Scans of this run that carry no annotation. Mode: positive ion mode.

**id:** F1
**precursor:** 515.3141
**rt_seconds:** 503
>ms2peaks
86.096 (11)
104.108 (100)
105.109 (5)
162.949 (6)
164.929 (6)
167.069 (5)
180.959 (9)
207.000 (6)
236.975 (5)
242.915 (5)
260.928 (6)
296.152 (6)
313.265 (6)
359.194 (7)
431.111 (6)
459.013 (5)
459.248 (54)
464.852 (7)
475.788 (5)
478.333 (10)
480.286 (8)
515.313 (87)

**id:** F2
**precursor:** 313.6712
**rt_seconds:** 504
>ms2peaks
104.110 (46)
105.036 (52)
136.935 (59)
149.061 (41)
157.018 (53)
164.963 (48)
184.072 (100)
194.983 (41)
195.096 (60)
206.924 (71)
213.003 (43)
237.994 (62)
238.155 (48)
242.043 (41)
250.874 (53)
268.175 (46)
271.264 (47)
276.132 (53)
277.157 (83)
279.235 (44)
295.143 (47)
313.667 (70)

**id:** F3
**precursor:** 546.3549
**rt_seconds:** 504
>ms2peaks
86.061 (2)
86.097 (9)
94.076 (3)
104.109 (38)
115.962 (4)
125.000 (9)
166.060 (4)
184.075 (100)
185.074 (5)
186.076 (3)
249.075 (3)
333.936 (3)
340.094 (3)
457.863 (2)
498.473 (3)
526.508 (3)
526.983 (6)
528.336 (6)
528.372 (3)
544.278 (3)
544.361 (4)
546.353 (91)

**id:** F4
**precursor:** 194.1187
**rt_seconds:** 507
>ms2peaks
107.961 (36)
108.054 (10)
108.959 (10)
109.965 (10)
133.037 (10)
133.066 (7)
135.043 (21)
136.044 (6)
138.067 (16)
138.906 (7)
150.935 (8)
151.953 (7)
152.926 (21)
152.965 (12)
159.116 (12)
164.985 (9)
169.958 (11)
170.952 (13)
171.949 (16)
172.969 (10)
176.077 (6)
194.119 (100)

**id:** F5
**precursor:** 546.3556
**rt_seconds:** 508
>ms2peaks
86.099 (12)
104.106 (16)
115.961 (8)
158.929 (8)
184.074 (100)
185.076 (17)
194.096 (9)
239.900 (8)
275.094 (8)
299.034 (8)
301.124 (9)
311.096 (8)
312.056 (18)
384.056 (11)
386.974 (10)
432.121 (8)
437.245 (8)
526.506 (36)
527.006 (11)
532.982 (9)
544.333 (12)
546.363 (72)

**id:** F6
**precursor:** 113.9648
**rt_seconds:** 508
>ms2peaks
78.001 (7)
83.062 (11)
88.013 (8)
90.950 (21)
91.002 (100)
92.001 (29)
93.006 (10)
95.051 (7)
97.098 (8)
99.973 (7)
100.006 (5)
100.944 (7)
101.007 (7)
113.965 (46)

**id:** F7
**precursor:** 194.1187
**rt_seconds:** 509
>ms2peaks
90.062 (9)
107.962 (8)
108.894 (8)
114.955 (9)
122.104 (8)
135.044 (29)
140.951 (8)
149.010 (10)
151.955 (9)
152.932 (10)
152.950 (7)
153.931 (7)
154.935 (6)
156.064 (8)
168.939 (7)
169.960 (21)
170.946 (6)
172.077 (11)
172.976 (14)
182.931 (8)
190.983 (7)
194.117 (100)

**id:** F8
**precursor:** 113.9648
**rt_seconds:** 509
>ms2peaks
82.994 (9)
85.068 (11)
86.943 (7)
89.934 (9)
90.949 (13)
91.002 (55)
92.000 (11)
98.007 (15)
99.004 (8)
100.008 (13)
100.949 (9)
101.004 (30)
103.027 (12)
104.009 (11)
108.019 (8)
113.963 (100)

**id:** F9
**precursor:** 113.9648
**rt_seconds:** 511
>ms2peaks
81.997 (29)
82.993 (15)
85.020 (16)
88.896 (17)
90.950 (23)
91.002 (100)
92.002 (42)
95.018 (16)
97.043 (13)
100.008 (46)
101.006 (19)
104.009 (4)
107.941 (6)
108.958 (14)
113.966 (98)

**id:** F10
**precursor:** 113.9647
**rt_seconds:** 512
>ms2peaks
74.978 (8)
83.062 (10)
86.872 (4)
87.062 (11)
87.121 (7)
90.946 (29)
91.003 (24)
91.983 (8)
92.000 (30)
100.008 (38)
103.011 (24)
108.957 (11)
111.024 (13)
113.965 (100)

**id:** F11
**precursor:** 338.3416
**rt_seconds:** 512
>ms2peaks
81.071 (9)
83.084 (9)
86.061 (12)
97.068 (8)
111.046 (9)
125.096 (10)
135.009 (9)
151.980 (9)
175.161 (11)
181.078 (9)
187.063 (9)
200.977 (7)
203.028 (9)
215.062 (8)
247.089 (7)
263.267 (11)
276.884 (8)
293.015 (12)
294.929 (9)
303.307 (13)
321.318 (23)
338.341 (100)

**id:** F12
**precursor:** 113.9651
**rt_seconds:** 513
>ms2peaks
81.996 (10)
82.995 (8)
90.950 (21)
91.003 (60)
91.930 (12)
92.001 (34)
93.958 (6)
95.052 (13)
100.010 (28)
100.944 (6)
101.005 (41)
102.010 (8)
104.011 (15)
113.965 (100)

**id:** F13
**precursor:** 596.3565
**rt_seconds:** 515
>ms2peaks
86.098 (9)
104.109 (33)
125.000 (32)
184.077 (100)
216.987 (8)
217.128 (8)
224.962 (11)
277.950 (8)
312.004 (9)
312.943 (9)
339.222 (12)
360.991 (9)
362.065 (8)
395.105 (9)
396.468 (9)
410.287 (9)
415.066 (9)
422.743 (9)
451.234 (8)
518.669 (10)
519.017 (11)
596.351 (82)

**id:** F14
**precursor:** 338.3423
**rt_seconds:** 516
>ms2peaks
81.071 (6)
95.087 (7)
97.103 (13)
109.101 (12)
111.083 (8)
111.117 (6)
112.121 (7)
114.091 (7)
121.102 (6)
122.105 (5)
123.121 (5)
126.056 (5)
135.115 (5)
157.019 (6)
170.193 (5)
209.082 (5)
272.205 (5)
303.309 (9)
321.314 (12)
322.324 (10)
327.126 (5)
338.341 (100)

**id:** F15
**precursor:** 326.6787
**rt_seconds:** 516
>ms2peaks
98.988 (70)
117.037 (58)
140.066 (75)
153.895 (51)
155.029 (45)
173.158 (59)
178.054 (44)
180.954 (44)
184.072 (46)
197.118 (54)
212.927 (52)
214.120 (44)
235.170 (56)
251.133 (54)
254.834 (49)
256.819 (56)
263.816 (52)
279.128 (56)
279.923 (58)
280.139 (76)
290.163 (100)
325.163 (77)

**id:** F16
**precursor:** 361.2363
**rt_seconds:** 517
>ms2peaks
77.009 (3)
80.953 (3)
85.100 (3)
97.103 (3)
157.105 (3)
179.919 (3)
184.955 (3)
191.026 (6)
201.009 (3)
233.069 (3)
240.154 (3)
245.891 (3)
248.048 (2)
251.241 (2)
269.069 (3)
294.897 (3)
307.208 (2)
317.190 (3)
319.104 (3)
336.898 (2)
341.213 (2)
361.236 (100)

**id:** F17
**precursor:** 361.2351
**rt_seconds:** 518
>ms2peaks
91.056 (4)
97.044 (4)
131.001 (4)
165.090 (4)
175.024 (7)
184.985 (3)
208.922 (5)
233.914 (4)
239.035 (6)
239.935 (4)
267.270 (4)
276.774 (4)
290.158 (4)
297.944 (4)
300.901 (4)
313.717 (4)
315.152 (4)
322.842 (4)
323.122 (5)
333.915 (4)
359.213 (10)
361.236 (100)

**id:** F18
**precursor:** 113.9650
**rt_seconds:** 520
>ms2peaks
81.998 (19)
82.931 (6)
87.994 (4)
89.967 (9)
90.017 (13)
90.949 (17)
91.001 (100)
91.999 (11)
99.992 (15)
100.010 (10)
100.951 (8)
101.007 (27)
102.012 (26)
104.009 (19)
111.989 (10)
113.965 (83)

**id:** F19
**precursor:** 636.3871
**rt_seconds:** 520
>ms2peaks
123.043 (4)
124.999 (4)
165.092 (5)
184.029 (4)
184.074 (100)
185.076 (5)
197.015 (4)
203.023 (4)
216.888 (4)
280.900 (4)
283.015 (4)
301.135 (4)
309.038 (6)
366.859 (4)
372.885 (4)
422.516 (5)
451.931 (4)
466.184 (4)
538.515 (4)
545.054 (6)
571.840 (5)
636.386 (77)

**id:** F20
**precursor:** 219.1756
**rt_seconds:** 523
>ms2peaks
86.105 (8)
112.994 (13)
126.977 (8)
131.002 (9)
139.921 (7)
140.992 (9)
143.016 (9)
149.010 (7)
161.096 (8)
162.080 (4)
176.936 (5)
177.001 (11)
177.025 (6)
178.112 (10)
179.013 (6)
184.104 (7)
189.008 (11)
191.010 (8)
203.148 (10)
205.017 (6)
219.176 (100)

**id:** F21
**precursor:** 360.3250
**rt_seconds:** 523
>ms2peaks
105.044 (10)
130.978 (10)
133.030 (16)
152.156 (12)
158.932 (10)
160.025 (12)
167.103 (14)
181.006 (10)
192.947 (10)
195.025 (15)
216.876 (15)
223.051 (11)
265.238 (11)
266.252 (10)
304.037 (10)
315.167 (13)
315.929 (12)
321.933 (11)
323.982 (12)
342.248 (11)
357.981 (10)
360.322 (100)

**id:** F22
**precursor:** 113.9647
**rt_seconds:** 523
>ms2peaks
82.997 (13)
90.948 (22)
91.001 (24)
92.001 (42)
100.008 (62)
100.032 (10)
100.946 (25)
101.008 (8)
102.951 (9)
103.954 (22)
113.964 (100)

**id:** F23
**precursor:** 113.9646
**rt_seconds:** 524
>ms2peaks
81.997 (52)
82.993 (33)
90.948 (20)
91.002 (97)
91.025 (15)
91.998 (10)
96.968 (7)
99.007 (15)
100.007 (30)
100.942 (17)
103.012 (14)
113.964 (100)

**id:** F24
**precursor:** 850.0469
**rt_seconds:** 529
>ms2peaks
125.000 (15)
132.962 (7)
164.960 (8)
167.943 (7)
168.986 (7)
176.214 (7)
196.989 (7)
209.770 (14)
225.042 (7)
245.936 (7)
288.864 (8)
319.934 (18)
356.984 (7)
412.083 (9)
459.859 (7)
549.402 (7)
589.450 (7)
675.964 (7)
695.980 (10)
808.000 (100)
809.017 (26)
850.042 (36)

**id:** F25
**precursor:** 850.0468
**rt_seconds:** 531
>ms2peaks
155.984 (10)
165.024 (9)
184.074 (24)
232.924 (9)
236.962 (11)
248.921 (9)
324.926 (11)
335.122 (12)
337.939 (12)
349.987 (14)
417.219 (11)
500.989 (12)
555.789 (9)
627.850 (12)
636.961 (10)
675.986 (13)
734.463 (12)
808.004 (100)
809.009 (29)
828.466 (11)
847.408 (10)
850.047 (29)

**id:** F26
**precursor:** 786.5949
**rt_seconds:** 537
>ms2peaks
125.001 (10)
146.986 (6)
157.088 (6)
184.075 (100)
185.078 (9)
261.133 (4)
267.087 (4)
296.925 (4)
326.163 (5)
393.992 (5)
589.091 (5)
649.523 (7)
650.525 (5)
661.498 (5)
674.369 (6)
684.950 (6)
688.595 (5)
756.641 (4)
783.484 (4)
784.568 (4)
784.605 (6)
786.604 (21)

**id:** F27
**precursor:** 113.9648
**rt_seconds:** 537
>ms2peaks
81.997 (17)
90.002 (17)
90.949 (27)
91.001 (86)
91.947 (16)
92.002 (40)
96.044 (11)
100.007 (25)
100.944 (20)
101.006 (40)
102.021 (15)
103.012 (4)
104.011 (14)
108.960 (8)
113.965 (100)

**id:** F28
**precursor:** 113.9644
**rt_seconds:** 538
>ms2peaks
82.023 (7)
82.995 (13)
90.003 (13)
90.021 (18)
90.951 (19)
91.002 (42)
92.000 (25)
96.044 (16)
97.024 (6)
99.007 (38)
100.006 (21)
100.943 (26)
101.011 (33)
103.009 (19)
113.966 (100)

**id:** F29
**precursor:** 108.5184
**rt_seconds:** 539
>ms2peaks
77.005 (7)
80.940 (5)
87.006 (100)
90.949 (6)
95.016 (12)
96.011 (39)
97.000 (7)
98.014 (7)
105.016 (8)

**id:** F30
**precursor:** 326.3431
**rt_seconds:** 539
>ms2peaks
101.071 (9)
107.009 (10)
115.040 (12)
123.124 (10)
158.091 (7)
164.866 (8)
187.111 (8)
190.877 (7)
202.900 (9)
209.148 (9)
217.952 (9)
220.977 (10)
230.887 (10)
239.033 (9)
259.068 (12)
266.027 (7)
279.921 (11)
284.333 (8)
310.204 (9)
310.317 (8)
317.247 (9)
326.343 (100)

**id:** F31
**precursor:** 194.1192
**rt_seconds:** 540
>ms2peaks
95.049 (12)
107.961 (33)
108.962 (9)
109.958 (9)
112.036 (23)
123.085 (19)
125.964 (6)
128.955 (9)
130.998 (11)
134.887 (8)
135.046 (58)
136.046 (28)
137.045 (10)
138.929 (7)
139.074 (13)
151.960 (10)
152.949 (22)
153.949 (21)
154.970 (9)
169.947 (15)
177.167 (12)
194.118 (100)

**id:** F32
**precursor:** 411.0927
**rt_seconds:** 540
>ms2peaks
111.045 (12)
126.022 (14)
131.972 (13)
136.925 (18)
161.998 (14)
167.052 (14)
176.970 (14)
183.013 (13)
185.136 (15)
187.008 (14)
191.029 (13)
210.973 (18)
213.047 (14)
232.915 (14)
237.112 (18)
242.015 (13)
322.232 (13)
331.173 (13)
381.307 (12)
391.194 (15)
397.657 (22)
411.094 (100)

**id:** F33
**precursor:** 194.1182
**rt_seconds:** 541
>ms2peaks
84.959 (5)
107.964 (6)
108.963 (8)
109.961 (9)
112.990 (9)
116.928 (7)
116.958 (6)
125.968 (8)
130.932 (6)
131.000 (9)
132.906 (9)
135.047 (10)
136.047 (12)
138.072 (12)
149.009 (18)
151.946 (22)
152.944 (11)
155.980 (7)
170.989 (8)
174.960 (10)
194.120 (100)

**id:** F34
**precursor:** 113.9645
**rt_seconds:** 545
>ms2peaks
80.996 (17)
81.995 (55)
86.972 (19)
90.003 (29)
90.949 (67)
91.002 (76)
92.000 (81)
97.064 (17)
97.951 (8)
100.008 (32)
100.945 (15)
101.003 (13)
108.014 (11)
111.018 (19)
113.965 (100)

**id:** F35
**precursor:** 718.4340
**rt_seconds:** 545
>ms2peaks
81.069 (5)
86.097 (6)
112.991 (5)
155.110 (5)
181.084 (7)
184.075 (100)
186.078 (11)
224.967 (6)
307.896 (5)
318.138 (6)
385.158 (7)
427.033 (6)
444.081 (5)
452.144 (5)
464.058 (5)
536.368 (5)
567.732 (7)
611.691 (7)
664.179 (7)
700.257 (6)
701.321 (6)
718.436 (23)

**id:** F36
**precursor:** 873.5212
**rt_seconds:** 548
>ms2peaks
104.107 (8)
125.002 (6)
177.873 (7)
184.076 (16)
190.957 (6)
227.129 (9)
244.990 (6)
271.109 (6)
272.162 (6)
293.155 (6)
363.082 (6)
378.108 (8)
429.708 (6)
447.234 (8)
495.225 (6)
539.290 (6)
623.335 (6)
688.011 (6)
841.307 (6)
858.483 (6)
869.567 (14)
873.522 (100)

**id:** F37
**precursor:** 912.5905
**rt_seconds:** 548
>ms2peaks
80.950 (23)
162.949 (20)
184.073 (100)
199.099 (20)
233.194 (22)
240.977 (19)
271.151 (20)
273.049 (20)
333.031 (20)
370.787 (20)
403.205 (22)
423.256 (20)
490.667 (19)
526.337 (22)
572.109 (19)
595.263 (19)
634.529 (22)
646.905 (21)
647.239 (25)
670.805 (24)
753.335 (31)
912.599 (45)

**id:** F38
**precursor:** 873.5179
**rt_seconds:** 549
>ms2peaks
86.098 (7)
117.091 (4)
165.091 (4)
184.075 (36)
199.185 (5)
255.932 (5)
271.113 (5)
378.187 (7)
442.392 (4)
500.334 (5)
503.238 (5)
507.243 (5)
518.204 (4)
528.305 (4)
583.030 (5)
619.594 (4)
729.940 (6)
766.025 (4)
821.123 (4)
834.051 (4)
869.584 (7)
873.524 (100)

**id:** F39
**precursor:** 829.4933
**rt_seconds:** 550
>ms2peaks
86.098 (3)
134.087 (3)
158.913 (3)
184.075 (16)
271.118 (3)
271.149 (6)
272.115 (4)
277.022 (4)
315.141 (5)
315.172 (6)
317.100 (4)
318.919 (3)
340.078 (4)
404.182 (3)
449.224 (3)
537.920 (3)
596.301 (4)
780.317 (3)
825.559 (4)
826.051 (3)
827.542 (3)
829.492 (100)

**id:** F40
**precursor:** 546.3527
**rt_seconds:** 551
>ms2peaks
85.067 (5)
104.108 (31)
105.112 (7)
146.985 (14)
184.075 (9)
258.044 (6)
333.660 (5)
341.306 (6)
348.083 (5)
357.157 (5)
451.486 (5)
453.926 (5)
456.653 (5)
483.271 (5)
487.278 (43)
488.283 (9)
489.287 (6)
513.804 (5)
543.239 (6)
543.340 (14)
543.833 (5)
546.352 (100)

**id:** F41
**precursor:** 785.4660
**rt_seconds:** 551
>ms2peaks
86.096 (2)
104.106 (3)
125.000 (3)
171.115 (3)
184.075 (47)
232.919 (2)
271.156 (2)
327.683 (4)
359.167 (3)
447.222 (3)
488.279 (2)
506.353 (2)
522.675 (2)
613.561 (2)
713.375 (3)
739.457 (3)
748.160 (2)
781.488 (3)
781.561 (3)
782.535 (3)
782.569 (3)
785.464 (100)

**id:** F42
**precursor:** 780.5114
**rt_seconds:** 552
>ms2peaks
98.985 (9)
125.004 (12)
131.070 (12)
136.933 (8)
167.111 (8)
184.075 (100)
196.001 (8)
205.105 (14)
228.917 (8)
233.191 (13)
245.944 (9)
277.215 (7)
346.754 (7)
365.889 (7)
373.698 (9)
429.956 (9)
433.956 (7)
447.204 (14)
455.169 (9)
616.025 (8)
693.996 (31)
768.409 (8)

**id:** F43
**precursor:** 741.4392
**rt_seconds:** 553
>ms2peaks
122.071 (2)
154.997 (2)
175.058 (2)
183.067 (2)
184.073 (4)
207.036 (1)
246.121 (2)
295.148 (1)
336.817 (2)
339.287 (2)
355.280 (1)
359.169 (2)
404.195 (1)
491.239 (2)
567.090 (2)
579.026 (1)
670.699 (1)
737.500 (1)
738.423 (1)
738.492 (5)
739.490 (1)
741.439 (100)

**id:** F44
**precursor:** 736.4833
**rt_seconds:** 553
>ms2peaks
95.085 (8)
118.082 (9)
125.003 (7)
184.074 (92)
205.107 (8)
233.190 (30)
243.096 (7)
271.111 (7)
275.204 (7)
277.218 (29)
315.143 (11)
322.134 (8)
369.187 (7)
423.313 (8)
499.206 (8)
535.789 (11)
618.638 (9)
719.482 (17)
730.160 (7)
734.474 (11)
734.555 (11)
736.481 (100)

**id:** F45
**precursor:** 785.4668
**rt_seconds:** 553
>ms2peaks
105.113 (4)
125.000 (13)
126.006 (4)
135.104 (4)
146.981 (8)
151.067 (4)
166.069 (4)
184.074 (100)
185.079 (4)
194.002 (5)
202.083 (6)
296.754 (4)
332.254 (4)
337.152 (4)
463.210 (4)
496.154 (4)
537.206 (4)
551.262 (5)
781.530 (6)
782.464 (5)
782.569 (14)
785.461 (82)

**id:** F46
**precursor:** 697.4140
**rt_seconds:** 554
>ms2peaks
149.070 (1)
169.085 (3)
184.072 (3)
184.107 (1)
191.133 (1)
198.126 (1)
224.132 (1)
231.100 (1)
268.842 (1)
367.153 (1)
403.225 (1)
412.901 (1)
443.372 (1)
447.215 (2)
463.209 (1)
480.828 (1)
625.773 (1)
651.420 (1)
654.682 (1)
693.461 (2)
694.457 (2)
697.414 (100)

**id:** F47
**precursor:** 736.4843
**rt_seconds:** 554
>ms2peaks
121.085 (9)
125.003 (9)
148.082 (9)
169.084 (9)
184.074 (100)
185.070 (8)
214.081 (12)
227.100 (9)
233.185 (14)
277.228 (13)
319.359 (10)
359.673 (15)
399.270 (9)
490.097 (10)
536.126 (9)
543.394 (14)
568.188 (15)
580.729 (11)
647.430 (10)
692.466 (14)
734.574 (36)
736.485 (98)

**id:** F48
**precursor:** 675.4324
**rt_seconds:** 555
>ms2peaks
89.059 (8)
131.064 (9)
163.112 (8)
167.108 (12)
177.116 (18)
184.075 (100)
197.131 (9)
205.107 (15)
233.187 (15)
249.151 (9)
250.139 (8)
259.200 (16)
277.216 (15)
296.974 (8)
321.242 (14)
341.309 (8)
422.280 (8)
472.056 (8)
486.401 (8)
537.299 (9)
540.978 (8)
675.433 (19)

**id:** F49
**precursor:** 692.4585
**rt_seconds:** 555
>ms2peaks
87.048 (14)
121.059 (13)
133.088 (13)
135.093 (8)
137.065 (10)
184.074 (20)
216.061 (8)
233.190 (19)
234.192 (8)
265.165 (10)
305.040 (8)
311.032 (8)
338.210 (8)
345.941 (12)
359.166 (15)
393.963 (8)
412.987 (9)
506.340 (8)
613.537 (8)
619.118 (10)
690.454 (18)
692.458 (100)

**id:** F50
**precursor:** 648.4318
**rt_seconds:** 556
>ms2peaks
89.062 (9)
100.975 (6)
121.062 (6)
147.079 (12)
149.099 (9)
160.125 (7)
175.028 (9)
184.071 (9)
191.128 (7)
205.106 (15)
233.192 (12)
234.197 (7)
257.141 (6)
272.154 (5)
277.223 (16)
288.858 (6)
310.094 (6)
414.749 (9)
594.800 (5)
631.407 (5)
646.423 (9)
648.438 (100)

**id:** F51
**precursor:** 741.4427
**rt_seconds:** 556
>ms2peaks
86.097 (4)
184.074 (16)
185.079 (4)
187.077 (4)
203.994 (4)
248.981 (4)
251.125 (4)
253.145 (4)
342.800 (4)
371.903 (4)
388.975 (4)
421.763 (6)
488.523 (4)
530.622 (5)
592.535 (4)
599.256 (4)
617.733 (5)
622.143 (4)
650.003 (4)
670.056 (5)
738.490 (4)
741.440 (100)

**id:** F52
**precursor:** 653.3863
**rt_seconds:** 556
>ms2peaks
80.053 (1)
135.006 (1)
138.086 (1)
184.072 (3)
199.057 (1)
199.125 (1)
214.081 (2)
233.191 (1)
271.144 (1)
295.152 (1)
315.142 (1)
325.009 (1)
330.288 (1)
360.137 (1)
419.252 (1)
457.319 (1)
460.216 (1)
463.268 (1)
492.289 (1)
650.437 (4)
651.435 (1)
653.388 (100)

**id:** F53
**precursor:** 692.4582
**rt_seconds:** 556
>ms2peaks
133.083 (15)
134.097 (9)
165.094 (10)
184.074 (79)
228.097 (10)
246.939 (10)
247.054 (12)
254.944 (12)
277.189 (9)
284.047 (9)
381.173 (9)
403.218 (10)
417.178 (12)
423.111 (9)
427.276 (10)
437.196 (9)
458.804 (12)
478.144 (11)
482.805 (10)
502.718 (9)
690.398 (10)
692.456 (100)

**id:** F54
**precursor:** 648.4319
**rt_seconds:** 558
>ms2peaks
133.086 (20)
152.112 (13)
179.892 (12)
184.078 (49)
233.192 (23)
234.196 (17)
237.111 (13)
243.086 (9)
273.783 (10)
277.217 (18)
335.184 (10)
471.120 (12)
478.332 (18)
506.598 (13)
591.464 (10)
603.404 (11)
604.495 (15)
631.419 (11)
644.346 (10)
646.390 (19)
646.416 (25)
648.432 (100)

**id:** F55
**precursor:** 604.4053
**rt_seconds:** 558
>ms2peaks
89.061 (5)
113.134 (4)
117.093 (4)
133.091 (6)
165.088 (4)
227.127 (4)
233.191 (7)
234.188 (5)
242.120 (4)
244.125 (4)
247.967 (4)
254.041 (4)
271.114 (5)
277.216 (5)
320.141 (4)
332.972 (6)
376.452 (4)
429.209 (5)
560.387 (4)
563.361 (4)
601.788 (4)
604.407 (100)

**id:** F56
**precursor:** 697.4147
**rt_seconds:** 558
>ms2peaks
89.062 (4)
111.042 (5)
121.063 (4)
123.041 (4)
133.088 (5)
171.113 (4)
180.089 (6)
184.073 (16)
195.003 (4)
209.082 (5)
253.139 (4)
278.891 (5)
304.939 (4)
319.234 (4)
359.168 (5)
438.247 (5)
447.286 (4)
457.095 (4)
466.812 (4)
489.532 (6)
495.259 (4)
697.410 (100)

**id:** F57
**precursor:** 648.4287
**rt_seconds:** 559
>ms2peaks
107.072 (11)
121.068 (15)
124.998 (22)
132.058 (14)
175.099 (12)
184.076 (77)
208.758 (14)
233.194 (13)
241.124 (17)
274.992 (13)
302.829 (13)
361.161 (11)
368.033 (11)
417.254 (12)
490.486 (12)
496.927 (18)
502.346 (12)
513.155 (14)
537.248 (12)
581.289 (12)
646.399 (17)
648.428 (100)

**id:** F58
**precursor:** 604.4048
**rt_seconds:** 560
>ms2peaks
101.071 (11)
133.087 (15)
177.107 (13)
200.884 (10)
205.112 (11)
209.936 (9)
221.138 (15)
233.199 (12)
274.891 (11)
277.227 (13)
288.011 (12)
289.011 (11)
341.311 (9)
359.780 (9)
368.030 (10)
430.947 (17)
436.674 (10)
447.260 (15)
449.278 (11)
494.981 (12)
499.548 (9)
604.400 (100)

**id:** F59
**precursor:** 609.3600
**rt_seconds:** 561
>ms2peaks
90.975 (4)
148.085 (4)
157.086 (5)
174.919 (5)
184.075 (9)
186.079 (5)
203.105 (4)
219.071 (5)
295.109 (4)
320.858 (5)
327.157 (5)
353.044 (5)
361.236 (6)
400.926 (4)
415.665 (4)
418.238 (4)
424.796 (5)
514.302 (5)
560.389 (5)
595.296 (4)
607.322 (6)
609.363 (100)

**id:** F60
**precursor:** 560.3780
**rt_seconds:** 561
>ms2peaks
128.954 (8)
131.106 (11)
150.068 (8)
184.070 (9)
209.111 (11)
233.186 (14)
249.984 (10)
261.057 (7)
279.132 (11)
287.156 (14)
292.911 (8)
296.929 (9)
320.961 (9)
339.215 (7)
343.203 (8)
403.236 (27)
425.071 (8)
445.337 (7)
451.118 (8)
516.365 (11)
520.080 (8)
560.376 (100)

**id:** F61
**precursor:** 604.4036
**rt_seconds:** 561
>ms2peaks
86.096 (19)
89.059 (18)
102.069 (18)
112.995 (21)
117.999 (17)
162.084 (19)
184.078 (51)
205.104 (17)
205.202 (21)
234.062 (17)
253.142 (19)
267.115 (17)
276.228 (18)
329.158 (17)
381.179 (17)
403.863 (18)
438.282 (19)
447.734 (17)
470.960 (18)
529.025 (17)
550.245 (17)
604.400 (100)

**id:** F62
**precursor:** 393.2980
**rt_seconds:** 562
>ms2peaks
163.012 (7)
174.923 (7)
183.036 (13)
184.833 (8)
184.990 (7)
198.966 (8)
204.998 (7)
206.917 (6)
212.912 (7)
213.055 (7)
223.175 (8)
253.114 (7)
281.097 (8)
281.170 (8)
299.831 (7)
306.982 (8)
353.268 (8)
353.295 (8)
359.784 (7)
361.833 (8)
366.204 (7)
393.297 (100)

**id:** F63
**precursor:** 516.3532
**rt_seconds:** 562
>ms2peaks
123.041 (7)
133.089 (24)
139.038 (12)
173.041 (7)
177.115 (8)
190.054 (7)
233.192 (13)
242.786 (7)
277.213 (9)
300.066 (8)
323.168 (7)
359.207 (11)
369.190 (11)
370.279 (9)
391.029 (8)
395.924 (8)
455.339 (8)
459.094 (7)
462.257 (7)
471.337 (11)
472.338 (16)
516.350 (100)

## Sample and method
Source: Mus musculus
Acquired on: maXis 4G
Extract: methanol
Setting: specific-pathogen-free
Material: portal vein blood plasma
Dose: 10x dilution
Dataset: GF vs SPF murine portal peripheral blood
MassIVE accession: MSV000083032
